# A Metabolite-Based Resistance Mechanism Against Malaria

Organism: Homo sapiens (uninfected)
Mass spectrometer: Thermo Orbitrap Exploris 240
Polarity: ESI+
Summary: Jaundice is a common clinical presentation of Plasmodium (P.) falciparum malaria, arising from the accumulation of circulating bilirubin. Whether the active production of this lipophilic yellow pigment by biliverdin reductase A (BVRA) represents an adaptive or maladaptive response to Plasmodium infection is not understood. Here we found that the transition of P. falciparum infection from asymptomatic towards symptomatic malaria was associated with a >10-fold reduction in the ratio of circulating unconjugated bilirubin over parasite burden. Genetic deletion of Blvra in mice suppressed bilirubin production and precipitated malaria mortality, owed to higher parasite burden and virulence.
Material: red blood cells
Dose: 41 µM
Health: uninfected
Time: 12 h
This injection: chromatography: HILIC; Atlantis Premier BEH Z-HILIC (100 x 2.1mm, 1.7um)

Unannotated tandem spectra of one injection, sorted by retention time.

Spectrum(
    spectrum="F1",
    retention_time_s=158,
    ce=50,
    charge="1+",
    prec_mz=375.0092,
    peak_mz=[76.491,88.492,104.688,137.046,137.302,181.926,329.008],
    relInt=[59,73,73,68,65,71,100]
)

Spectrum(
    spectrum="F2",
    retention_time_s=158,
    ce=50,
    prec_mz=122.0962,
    peak_mz=[50.274,82.923,122.096],
    relInt=[7,6,100]
)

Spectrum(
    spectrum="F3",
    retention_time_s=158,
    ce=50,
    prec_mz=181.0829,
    peak_mz=[45.045,51.536,68.158,169.260],
    relInt=[100,14,18,17]
)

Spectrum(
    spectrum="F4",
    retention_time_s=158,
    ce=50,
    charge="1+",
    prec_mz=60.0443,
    peak_mz=[42.034,43.018,60.044],
    relInt=[1,35,100]
)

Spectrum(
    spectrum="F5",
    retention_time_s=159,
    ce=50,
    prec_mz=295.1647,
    peak_mz=[130.065,158.060,159.028,266.280],
    relInt=[16,9,100,7]
)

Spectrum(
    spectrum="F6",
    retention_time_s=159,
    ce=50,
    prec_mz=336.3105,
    peak_mz=[54.198,65.750,66.033,71.272,85.989,144.325,155.573,224.014],
    relInt=[82,99,84,74,89,83,82,100]
)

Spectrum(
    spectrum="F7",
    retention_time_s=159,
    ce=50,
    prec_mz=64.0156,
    peak_mz=[42.580,44.393,54.428,56.711],
    relInt=[86,92,100,91]
)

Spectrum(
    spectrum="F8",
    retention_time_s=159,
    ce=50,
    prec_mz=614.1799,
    peak_mz=[217.753,480.125,481.134,495.148,496.155,539.634,555.168,614.180],
    relInt=[4,12,11,51,80,5,94,100]
)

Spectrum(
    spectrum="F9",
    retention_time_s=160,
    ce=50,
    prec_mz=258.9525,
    peak_mz=[121.118,167.073,173.168,205.083],
    relInt=[37,100,38,40]
)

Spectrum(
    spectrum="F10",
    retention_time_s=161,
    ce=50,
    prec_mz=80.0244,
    peak_mz=[80.020,80.022,80.025,80.049],
    relInt=[26,17,100,51]
)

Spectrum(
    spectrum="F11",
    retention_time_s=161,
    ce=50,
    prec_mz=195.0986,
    peak_mz=[45.033,89.060,119.139],
    relInt=[100,48,10]
)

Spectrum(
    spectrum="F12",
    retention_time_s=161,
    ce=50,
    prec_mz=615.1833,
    peak_mz=[270.016,404.660,482.130,496.149,497.156,498.146,556.167,557.162,597.378,615.184],
    relInt=[11,11,12,50,66,20,58,13,11,100]
)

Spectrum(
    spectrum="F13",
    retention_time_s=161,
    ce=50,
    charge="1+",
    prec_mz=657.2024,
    peak_mz=[74.157,74.339,113.441,177.985,260.937,446.952],
    relInt=[91,92,96,96,89,100]
)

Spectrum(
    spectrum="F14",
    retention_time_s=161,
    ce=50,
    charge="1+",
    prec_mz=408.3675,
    peak_mz=[91.610,92.644,125.671,143.422,313.403,340.877],
    relInt=[88,86,91,87,89,100]
)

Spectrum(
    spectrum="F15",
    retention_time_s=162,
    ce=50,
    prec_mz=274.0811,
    peak_mz=[69.083,107.893,128.107,134.950,137.046,138.049,153.923],
    relInt=[35,38,33,37,100,65,33]
)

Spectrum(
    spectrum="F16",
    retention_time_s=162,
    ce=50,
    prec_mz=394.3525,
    peak_mz=[66.969,131.058,174.860,234.201,245.726,394.348],
    relInt=[60,66,68,62,64,100]
)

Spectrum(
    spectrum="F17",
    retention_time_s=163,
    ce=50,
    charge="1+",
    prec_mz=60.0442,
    peak_mz=[42.034,43.018,60.044],
    relInt=[1,38,100]
)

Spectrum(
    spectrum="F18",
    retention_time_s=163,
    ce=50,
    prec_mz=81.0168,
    peak_mz=[54.034,63.006,65.994,81.017],
    relInt=[10,8,21,100]
)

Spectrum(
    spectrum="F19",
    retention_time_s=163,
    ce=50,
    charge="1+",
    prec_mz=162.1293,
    peak_mz=[55.945,72.081,100.112,162.130],
    relInt=[43,59,48,100]
)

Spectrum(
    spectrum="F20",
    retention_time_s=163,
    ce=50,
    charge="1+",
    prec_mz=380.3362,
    peak_mz=[83.219,96.786,118.984,124.300,141.581,176.877,186.967],
    relInt=[92,90,97,100,92,84,97]
)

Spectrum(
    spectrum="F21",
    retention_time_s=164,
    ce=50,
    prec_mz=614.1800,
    peak_mz=[65.940,67.949,278.215,378.009,466.108,480.121,481.132,495.146,496.154,555.167,614.181],
    relInt=[4,4,4,5,7,9,12,51,81,94,100]
)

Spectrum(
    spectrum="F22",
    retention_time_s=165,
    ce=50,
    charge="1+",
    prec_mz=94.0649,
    peak_mz=[54.378,94.065],
    relInt=[1,100]
)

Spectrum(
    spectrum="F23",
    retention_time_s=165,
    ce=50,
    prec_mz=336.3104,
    peak_mz=[56.738,70.334,89.960,202.063,222.991],
    relInt=[83,86,91,100,81]
)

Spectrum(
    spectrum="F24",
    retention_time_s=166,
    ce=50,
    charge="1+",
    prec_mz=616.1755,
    peak_mz=[467.094,468.102,469.112,481.109,482.118,483.126,484.133,496.133,497.142,498.150,557.163,616.176],
    relInt=[2,4,1,2,7,12,2,3,41,64,63,100]
)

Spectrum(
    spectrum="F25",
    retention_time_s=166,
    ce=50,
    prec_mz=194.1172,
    peak_mz=[53.048,58.065,135.044,194.118],
    relInt=[17,32,100,72]
)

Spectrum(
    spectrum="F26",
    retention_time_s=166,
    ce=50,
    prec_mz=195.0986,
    peak_mz=[45.033,89.060,125.003,157.848],
    relInt=[100,41,12,12]
)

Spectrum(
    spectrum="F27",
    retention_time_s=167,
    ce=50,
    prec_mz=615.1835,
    peak_mz=[482.132,495.143,496.151,497.154,498.154,556.170,615.186],
    relInt=[15,10,56,61,21,75,100]
)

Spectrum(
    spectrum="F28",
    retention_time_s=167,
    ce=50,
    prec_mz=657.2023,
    peak_mz=[75.036,92.410],
    relInt=[100,97]
)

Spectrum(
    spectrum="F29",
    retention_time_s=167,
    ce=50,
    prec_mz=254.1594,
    peak_mz=[58.721,125.497,126.806,137.707,141.181,151.932],
    relInt=[91,92,90,100,97,100]
)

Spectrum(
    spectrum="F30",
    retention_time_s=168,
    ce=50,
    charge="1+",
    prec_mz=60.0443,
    peak_mz=[42.034,43.018,60.044],
    relInt=[1,37,100]
)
